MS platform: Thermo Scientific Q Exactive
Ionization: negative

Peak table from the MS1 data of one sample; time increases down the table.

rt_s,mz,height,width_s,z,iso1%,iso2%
740,372.160,8.1e4,10,-,-,-
740,182.066,8.1e4,14,-,-,-
740,326.097,7.2e4,10,-,-,-
740,353.149,6.6e4,14,-,-,-
740,232.013,6.3e4,29,-,-,-
740,273.103,5.8e4,29,-,-,-
741,123.005,4.1e5,18,-,-,-
741,166.997,3.4e5,19,-,-,-
741,183.060,2.6e5,27,-,-,-
741,219.009,2.2e5,11,-,-,-
741,183.994,2.1e5,19,-,-,-
741,121.032,2.0e5,22,-,-,-
741,223.157,1.2e5,8,-,-,-
741,134.036,1.0e5,31,-,-,-
741,136.001,8.6e4,19,-,-,-
741,114.056,6.9e4,8,-,-,-
741,141.070,6.2e4,17,-,-,-
741,395.105,5.3e4,18,-,-,-
743,221.159,3.8e5,28,-,-,-
743,225.054,1.4e5,8,-,-,-
743,108.029,9.1e4,20,-,-,-
743,174.037,7.8e4,15,-,-,-
743,196.073,6.8e4,55,-,-,-
743,185.030,5.0e4,19,-,-,-
743,261.083,4.9e4,26,-,-,-
743,183.102,4.5e4,29,-,-,-
743,146.082,4.4e4,14,-,-,-
743,225.124,4.2e4,20,-,-,-
744,165.019,2.8e5,8,-,-,-
744,152.046,1.7e5,21,-,-,-
744,289.050,1.3e5,16,-,-,-
744,247.948,1.1e5,15,-,-,-
744,226.083,6.5e4,19,-,-,-
744,144.066,5.4e4,32,-,-,-
744,137.986,4.7e4,38,-,-,-
744,166.026,4.7e4,20,-,-,-
744,139.043,4.0e4,18,-,-,-
744,89.035,3.9e4,31,-,-,-
744,220.147,3.9e4,16,-,-,-
744,130.135,3.8e4,17,-,-,-
